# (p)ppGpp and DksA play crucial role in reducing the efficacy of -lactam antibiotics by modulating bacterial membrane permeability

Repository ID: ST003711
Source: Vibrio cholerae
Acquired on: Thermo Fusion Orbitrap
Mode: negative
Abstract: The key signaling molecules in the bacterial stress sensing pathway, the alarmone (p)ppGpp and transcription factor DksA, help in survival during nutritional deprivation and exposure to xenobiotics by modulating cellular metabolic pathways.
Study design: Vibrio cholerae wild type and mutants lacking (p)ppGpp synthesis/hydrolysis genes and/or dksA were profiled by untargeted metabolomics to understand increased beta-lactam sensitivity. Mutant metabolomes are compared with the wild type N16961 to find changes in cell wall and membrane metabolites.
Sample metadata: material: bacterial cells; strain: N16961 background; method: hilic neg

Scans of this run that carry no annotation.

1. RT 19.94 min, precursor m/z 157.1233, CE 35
59.0135 : 999

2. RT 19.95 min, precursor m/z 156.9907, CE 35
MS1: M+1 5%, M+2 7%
59.0135 : 999

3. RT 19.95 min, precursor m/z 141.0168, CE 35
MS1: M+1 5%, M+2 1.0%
59.0135 : 999, 78.9184 : 17

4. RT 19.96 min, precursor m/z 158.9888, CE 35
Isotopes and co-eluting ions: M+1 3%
59.0135 : 999, 60.0169 : 21, 60.9928 : 69, 61.0176 : 40, 72.0654 : 13

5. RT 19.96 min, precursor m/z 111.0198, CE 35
56.8167 : 819, 59.1714 : 902, 65.9300 : 933, 70.2334 : 936, 74.2913 : 890, 82.5811 : 857, 84.2133 : 884, 88.3788 : 767, 90.4497 : 826, 111.0193 : 999

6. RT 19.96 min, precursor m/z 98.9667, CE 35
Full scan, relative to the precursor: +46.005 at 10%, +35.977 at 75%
51.0624 : 305, 52.4964 : 294, 52.7360 : 303, 57.8077 : 294, 59.0134 : 647, 60.9927 : 999, 72.1249 : 328, 76.2102 : 272

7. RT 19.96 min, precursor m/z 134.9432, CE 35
59.0133 : 453, 75.0630 : 241, 99.9253 : 999, 127.8607 : 246

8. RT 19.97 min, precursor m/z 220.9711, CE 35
59.0134 : 999, 61.9835 : 536, 79.0804 : 472, 82.0599 : 642, 148.9733 : 498, 166.9831 : 743, 214.9084 : 484

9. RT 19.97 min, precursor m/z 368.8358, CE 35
59.0134 : 914, 74.9676 : 842, 89.8798 : 753, 99.0461 : 805, 129.0888 : 762, 132.9458 : 999, 177.1780 : 862, 228.0867 : 746, 234.9074 : 926

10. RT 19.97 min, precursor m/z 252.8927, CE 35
59.0134 : 999, 65.0666 : 410, 65.9114 : 408, 150.0142 : 459, 160.1896 : 420

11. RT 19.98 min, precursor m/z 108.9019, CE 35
50.7658 : 849, 52.5763 : 801, 55.6120 : 873, 57.5760 : 895, 65.4301 : 833, 75.2704 : 881, 92.4929 : 778, 105.6170 : 999

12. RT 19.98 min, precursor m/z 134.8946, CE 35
59.0134 : 207, 82.9678 : 88, 87.0583 : 87, 99.9253 : 352, 121.0935 : 94, 134.8942 : 999

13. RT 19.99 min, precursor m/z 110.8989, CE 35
63.8630 : 714, 64.5030 : 830, 82.9136 : 768, 96.7621 : 999

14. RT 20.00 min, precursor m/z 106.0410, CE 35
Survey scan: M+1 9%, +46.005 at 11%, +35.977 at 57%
59.0135 : 999, 60.2856 : 119, 62.2439 : 94, 65.0140 : 292, 74.1550 : 97, 76.1641 : 118, 77.2108 : 109, 82.4799 : 112, 91.5612 : 112, 106.0404 : 169

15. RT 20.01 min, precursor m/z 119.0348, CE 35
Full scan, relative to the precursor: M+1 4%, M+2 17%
59.0135 : 999

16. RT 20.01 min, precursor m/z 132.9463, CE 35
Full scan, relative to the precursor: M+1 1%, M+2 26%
56.5607 : 174, 59.0136 : 999, 59.8798 : 188, 62.7535 : 205, 67.2186 : 176, 70.4669 : 181, 75.5700 : 206, 78.0963 : 183, 87.2114 : 186, 92.6923 : 179

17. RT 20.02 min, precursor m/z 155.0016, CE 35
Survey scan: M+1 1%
59.0135 : 999, 76.9695 : 15

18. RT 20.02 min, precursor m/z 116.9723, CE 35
58.8565 : 302, 59.0135 : 666, 67.5182 : 342, 75.6177 : 290, 78.3432 : 302, 89.7376 : 365, 99.9253 : 999

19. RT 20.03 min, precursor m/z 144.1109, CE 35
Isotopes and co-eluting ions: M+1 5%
61.9880 : 819, 126.0807 : 498, 140.1549 : 544, 144.1105 : 999

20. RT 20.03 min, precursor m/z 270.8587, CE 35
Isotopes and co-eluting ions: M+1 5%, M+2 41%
55.4126 : 581, 63.8808 : 481, 79.6567 : 470, 82.7515 : 541, 103.3321 : 599, 111.7060 : 480, 126.2784 : 482, 132.9462 : 613, 173.5550 : 999, 183.5554 : 589

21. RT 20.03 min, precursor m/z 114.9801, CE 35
53.0050 : 527, 59.0135 : 999, 62.9276 : 478, 81.0753 : 580, 86.0817 : 514, 103.0762 : 532

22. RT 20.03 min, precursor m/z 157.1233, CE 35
59.0135 : 999

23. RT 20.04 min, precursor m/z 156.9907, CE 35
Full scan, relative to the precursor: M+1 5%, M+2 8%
59.0135 : 999

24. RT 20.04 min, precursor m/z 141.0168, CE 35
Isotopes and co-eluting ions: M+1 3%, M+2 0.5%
59.0135 : 999, 78.9184 : 16

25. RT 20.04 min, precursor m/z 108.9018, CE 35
53.9868 : 797, 56.8334 : 747, 60.3544 : 741, 64.6411 : 824, 65.1664 : 716, 70.6344 : 933, 83.5677 : 931, 89.9211 : 815, 90.8516 : 779, 96.3927 : 999

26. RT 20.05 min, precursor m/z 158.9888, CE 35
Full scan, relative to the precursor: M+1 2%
54.0622 : 13, 59.0135 : 999, 60.0168 : 17, 60.9928 : 68, 61.0176 : 48

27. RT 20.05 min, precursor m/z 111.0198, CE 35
58.5124 : 504, 67.8173 : 430, 81.7333 : 445, 111.0194 : 999

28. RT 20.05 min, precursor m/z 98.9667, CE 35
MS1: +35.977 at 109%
51.0667 : 267, 59.0135 : 608, 60.9926 : 999, 61.1867 : 222, 72.1987 : 240, 75.1246 : 266, 75.7835 : 233, 83.2863 : 229, 95.7593 : 236

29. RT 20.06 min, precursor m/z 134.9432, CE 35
59.0134 : 261, 99.9254 : 999, 107.0495 : 153

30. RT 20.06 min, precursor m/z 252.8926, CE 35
59.0133 : 999, 69.0293 : 281, 87.8962 : 287

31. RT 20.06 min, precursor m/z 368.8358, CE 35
59.0134 : 966, 132.9460 : 999, 256.3052 : 505, 282.1456 : 602, 305.8825 : 516

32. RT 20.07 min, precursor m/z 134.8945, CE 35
59.0134 : 212, 65.0212 : 109, 78.0657 : 133, 99.9252 : 372, 134.8942 : 999

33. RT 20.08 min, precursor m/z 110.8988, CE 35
64.3056 : 925, 64.9176 : 824, 66.3388 : 940, 67.2371 : 981, 80.8566 : 999, 84.7937 : 826, 107.3193 : 900

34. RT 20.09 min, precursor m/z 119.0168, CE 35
59.0135 : 999

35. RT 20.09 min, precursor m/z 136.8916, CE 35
54.0630 : 282, 56.9601 : 277, 61.9880 : 278, 65.9623 : 272, 76.9694 : 283, 136.8911 : 999

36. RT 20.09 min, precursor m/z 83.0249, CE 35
75.9640 : 435, 83.0246 : 999

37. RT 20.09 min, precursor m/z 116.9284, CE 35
59.0134 : 999, 90.0272 : 254, 99.9252 : 797, 116.9280 : 646

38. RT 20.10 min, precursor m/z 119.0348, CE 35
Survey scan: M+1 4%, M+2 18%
59.0135 : 999

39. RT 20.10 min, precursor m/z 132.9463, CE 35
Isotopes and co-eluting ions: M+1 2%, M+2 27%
50.4074 : 209, 59.0135 : 999, 59.0149 : 185, 67.7418 : 184, 70.3642 : 209, 71.5101 : 180, 80.6652 : 173, 96.0657 : 186, 109.3033 : 206, 128.5865 : 183

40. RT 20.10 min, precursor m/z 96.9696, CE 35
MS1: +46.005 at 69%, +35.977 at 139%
51.8586 : 62, 53.9706 : 70, 60.9928 : 999

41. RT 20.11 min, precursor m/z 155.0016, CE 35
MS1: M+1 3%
59.0135 : 999, 76.9696 : 17

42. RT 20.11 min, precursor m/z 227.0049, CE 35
59.0135 : 999, 148.9726 : 92, 166.9830 : 156

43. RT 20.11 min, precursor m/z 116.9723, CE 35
59.0134 : 902, 93.0983 : 335, 96.9864 : 340, 99.9253 : 999

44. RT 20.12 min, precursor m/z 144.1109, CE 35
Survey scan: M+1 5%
60.0169 : 566, 119.8908 : 451, 144.1107 : 999

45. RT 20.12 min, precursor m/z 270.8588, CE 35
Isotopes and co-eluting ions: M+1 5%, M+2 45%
59.0134 : 999, 106.9284 : 699, 133.1129 : 654, 235.9451 : 616

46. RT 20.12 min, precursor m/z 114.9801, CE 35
55.4130 : 999, 59.0135 : 812, 77.6354 : 859, 92.1876 : 733

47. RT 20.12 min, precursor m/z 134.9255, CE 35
59.0134 : 740, 99.9252 : 999

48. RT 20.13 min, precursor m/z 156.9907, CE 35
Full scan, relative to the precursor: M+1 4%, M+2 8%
59.0135 : 999

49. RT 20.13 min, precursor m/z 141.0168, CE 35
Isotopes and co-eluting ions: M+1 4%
59.0135 : 999, 78.9184 : 11

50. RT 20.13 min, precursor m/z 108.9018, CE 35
50.6971 : 784, 58.6318 : 896, 60.0781 : 972, 67.0297 : 999, 67.2037 : 981, 68.3667 : 834, 69.5366 : 836, 76.0933 : 879, 91.8476 : 879, 96.6097 : 867

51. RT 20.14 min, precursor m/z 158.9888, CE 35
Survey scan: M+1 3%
59.0135 : 999, 60.0169 : 31, 60.9926 : 53, 61.0175 : 39, 95.0383 : 12

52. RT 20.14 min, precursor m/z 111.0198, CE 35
55.1835 : 835, 55.3780 : 681, 65.9304 : 784, 75.3533 : 776, 111.0195 : 999

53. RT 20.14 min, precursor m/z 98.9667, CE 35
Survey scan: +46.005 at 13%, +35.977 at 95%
54.1822 : 216, 54.9714 : 266, 59.0133 : 321, 59.3678 : 222, 60.9928 : 999, 61.3803 : 200, 64.3199 : 220, 72.3146 : 200

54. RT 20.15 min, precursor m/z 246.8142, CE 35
53.9122 : 293, 59.0135 : 446, 96.0109 : 291, 99.8687 : 317, 108.9014 : 999, 160.0257 : 298, 175.0759 : 538, 176.0841 : 345, 179.9913 : 345, 219.1756 : 364

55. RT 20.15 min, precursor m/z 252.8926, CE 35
59.0134 : 999, 84.0577 : 336, 99.9286 : 370, 109.8934 : 342, 128.9243 : 369, 149.9831 : 475, 149.9896 : 398, 193.8650 : 354

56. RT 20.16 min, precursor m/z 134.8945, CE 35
59.0133 : 305, 99.9252 : 408, 107.0498 : 173, 107.1157 : 134, 134.8941 : 999

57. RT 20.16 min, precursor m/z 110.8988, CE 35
50.8474 : 999, 51.6875 : 926, 63.2942 : 958, 70.9725 : 947, 78.1723 : 992

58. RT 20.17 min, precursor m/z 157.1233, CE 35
59.0135 : 999

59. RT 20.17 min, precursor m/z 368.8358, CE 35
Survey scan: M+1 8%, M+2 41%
59.0134 : 777, 65.9578 : 513, 69.0984 : 629, 69.1010 : 589, 102.8832 : 579, 132.9458 : 999, 272.2379 : 504, 304.7166 : 627, 341.4019 : 563, 344.7071 : 672

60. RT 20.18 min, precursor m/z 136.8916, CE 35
63.0859 : 292, 93.0339 : 756, 99.9251 : 816, 134.0274 : 358, 136.8911 : 999

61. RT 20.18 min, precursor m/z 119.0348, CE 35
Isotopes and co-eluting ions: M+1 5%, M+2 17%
59.0135 : 999

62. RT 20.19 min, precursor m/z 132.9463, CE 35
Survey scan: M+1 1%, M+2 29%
51.8074 : 212, 56.7184 : 220, 59.0135 : 999, 60.2970 : 204, 60.3234 : 180, 65.8846 : 177, 111.0602 : 226, 125.3558 : 205

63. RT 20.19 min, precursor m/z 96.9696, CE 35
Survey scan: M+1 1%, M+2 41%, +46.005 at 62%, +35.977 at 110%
54.1258 : 85, 56.5025 : 83, 60.9928 : 999, 63.3268 : 69, 63.6054 : 77, 69.8849 : 79, 80.0974 : 69, 85.8264 : 73

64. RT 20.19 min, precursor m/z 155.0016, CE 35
59.0135 : 999, 76.9697 : 25

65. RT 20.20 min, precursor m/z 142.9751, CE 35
50.9989 : 26, 59.0135 : 999, 71.9141 : 26, 80.9163 : 46, 106.9510 : 27, 107.9047 : 25

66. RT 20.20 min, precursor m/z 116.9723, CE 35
59.0134 : 999, 60.0006 : 350, 99.9253 : 879

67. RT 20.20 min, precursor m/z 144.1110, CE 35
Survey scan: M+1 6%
60.0168 : 402, 61.9878 : 999, 67.9620 : 384, 79.9657 : 377, 144.1104 : 662

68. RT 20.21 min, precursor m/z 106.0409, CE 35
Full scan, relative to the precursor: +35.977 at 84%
59.0135 : 999, 60.0168 : 165, 65.0140 : 227, 65.9039 : 104, 106.0404 : 130

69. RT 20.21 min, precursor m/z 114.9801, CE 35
57.1480 : 964, 67.0452 : 904, 77.9977 : 950, 79.1253 : 999, 92.6697 : 914, 93.2392 : 956

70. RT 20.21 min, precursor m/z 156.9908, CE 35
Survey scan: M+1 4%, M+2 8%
59.0135 : 999

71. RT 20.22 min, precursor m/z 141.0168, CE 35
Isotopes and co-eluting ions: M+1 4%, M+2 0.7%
59.0135 : 999, 78.9184 : 19

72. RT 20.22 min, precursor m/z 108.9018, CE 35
50.8018 : 783, 59.1728 : 797, 62.8675 : 999, 75.3074 : 798, 77.3166 : 872, 88.9348 : 761, 92.7702 : 888, 93.3587 : 753

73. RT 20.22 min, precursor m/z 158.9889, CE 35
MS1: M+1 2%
53.0089 : 13, 59.0135 : 999, 60.0168 : 25, 60.9928 : 61, 61.0176 : 36, 104.1386 : 13, 109.9480 : 12

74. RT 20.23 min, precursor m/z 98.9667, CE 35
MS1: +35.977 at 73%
52.6565 : 233, 53.1310 : 242, 53.5858 : 190, 59.0134 : 380, 60.9926 : 999, 75.4941 : 209, 86.4831 : 239, 89.6421 : 218

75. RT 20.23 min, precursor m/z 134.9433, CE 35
59.0133 : 696, 76.9980 : 270, 83.9688 : 269, 99.9252 : 999, 107.0498 : 303, 112.1441 : 284, 117.0501 : 267, 128.9542 : 261

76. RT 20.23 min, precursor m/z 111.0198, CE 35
60.9209 : 485, 72.0405 : 403, 82.1004 : 491, 90.1030 : 484, 111.0196 : 999

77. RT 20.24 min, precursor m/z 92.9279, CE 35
50.4875 : 444, 59.3879 : 460, 60.4453 : 441, 65.0141 : 999, 71.3673 : 428, 72.1748 : 439, 78.0882 : 423, 79.5832 : 441, 84.5286 : 516, 89.0761 : 448

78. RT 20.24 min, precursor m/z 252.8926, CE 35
51.2947 : 424, 59.0134 : 999, 59.3895 : 391, 84.2686 : 385, 114.3046 : 398, 151.4533 : 383, 167.7564 : 395, 173.5418 : 925, 195.4772 : 426, 229.5006 : 379

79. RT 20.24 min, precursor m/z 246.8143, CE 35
54.0749 : 246, 108.9014 : 999, 149.9739 : 293, 150.0171 : 280, 176.0838 : 324, 200.1339 : 272

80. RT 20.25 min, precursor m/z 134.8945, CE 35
59.0134 : 196, 60.9927 : 100, 90.9352 : 113, 92.0247 : 105, 99.0714 : 109, 99.9253 : 347, 134.8943 : 999

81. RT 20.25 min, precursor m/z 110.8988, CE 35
50.6935 : 916, 62.5763 : 794, 87.7856 : 994, 94.1346 : 858, 96.5688 : 999

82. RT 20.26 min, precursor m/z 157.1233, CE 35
59.0135 : 999

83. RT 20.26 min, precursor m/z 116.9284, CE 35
52.5643 : 232, 59.0134 : 999, 62.4438 : 262, 62.7870 : 216, 72.4131 : 214, 97.5948 : 228, 99.9252 : 697, 103.4428 : 196, 116.9282 : 407

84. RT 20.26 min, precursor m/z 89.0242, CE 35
71.1606 : 645, 85.2327 : 665, 89.0238 : 999

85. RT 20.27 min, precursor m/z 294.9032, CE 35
59.0135 : 999, 149.9792 : 149, 149.9975 : 217, 150.0039 : 166, 150.0101 : 157, 185.1708 : 120, 247.9509 : 129, 277.7269 : 130

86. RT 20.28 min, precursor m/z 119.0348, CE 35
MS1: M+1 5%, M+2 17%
59.0135 : 999

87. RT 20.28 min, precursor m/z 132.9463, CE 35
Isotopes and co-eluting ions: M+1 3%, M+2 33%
51.2357 : 124, 53.7087 : 121, 53.9603 : 107, 59.0135 : 999, 92.2531 : 132, 102.8097 : 151, 124.7427 : 129, 125.4083 : 127

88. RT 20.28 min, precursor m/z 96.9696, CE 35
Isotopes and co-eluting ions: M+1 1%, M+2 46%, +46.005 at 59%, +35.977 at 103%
54.6017 : 58, 60.9928 : 999, 67.2399 : 69, 68.4934 : 67, 80.2597 : 74, 83.9436 : 60

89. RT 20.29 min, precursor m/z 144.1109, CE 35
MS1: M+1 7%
60.0167 : 867, 61.9879 : 999, 86.0532 : 825, 123.0725 : 850, 144.1107 : 828

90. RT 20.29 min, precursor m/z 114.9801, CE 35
55.9396 : 999, 56.9749 : 909, 94.9426 : 991

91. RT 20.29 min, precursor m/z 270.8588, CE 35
58.0524 : 766, 58.0748 : 825, 59.0134 : 723, 75.9547 : 742, 92.0129 : 739, 115.8837 : 891, 132.9458 : 999, 175.2245 : 836, 241.2808 : 739, 247.1835 : 833

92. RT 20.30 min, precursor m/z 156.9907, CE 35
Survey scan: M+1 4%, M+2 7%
59.0135 : 999

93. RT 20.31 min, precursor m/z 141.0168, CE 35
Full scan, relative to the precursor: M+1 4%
59.0135 : 999, 78.9185 : 13

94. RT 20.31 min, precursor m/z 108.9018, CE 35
52.8856 : 816, 68.1568 : 936, 102.4325 : 999, 106.5329 : 827

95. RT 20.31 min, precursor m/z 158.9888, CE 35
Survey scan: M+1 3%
59.0135 : 999, 60.0168 : 13, 60.9928 : 74, 61.0177 : 42, 95.8741 : 11, 114.9799 : 17

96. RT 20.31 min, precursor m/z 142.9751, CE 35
59.0135 : 999, 80.9164 : 57, 99.0057 : 37, 99.1214 : 31, 121.8528 : 29, 137.9403 : 31

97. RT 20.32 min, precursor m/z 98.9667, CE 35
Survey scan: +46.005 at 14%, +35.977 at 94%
59.0134 : 482, 60.3036 : 213, 60.3489 : 199, 60.9928 : 999, 63.8389 : 205, 78.3522 : 202, 90.3528 : 181

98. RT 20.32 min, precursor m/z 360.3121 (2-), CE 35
59.0135 : 999, 91.0506 : 53, 108.4814 : 57, 108.9015 : 95, 110.8985 : 60, 201.9747 : 63, 236.8611 : 320, 286.1719 : 60, 610.9062 : 56, 617.2076 : 71

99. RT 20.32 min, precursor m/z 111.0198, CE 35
57.4812 : 881, 74.8642 : 907, 84.9998 : 999, 86.1641 : 864, 107.6358 : 958

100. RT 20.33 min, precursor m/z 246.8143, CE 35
59.0133 : 321, 94.8841 : 224, 97.0855 : 224, 108.9013 : 999, 175.0759 : 572, 176.0837 : 292, 182.0028 : 242
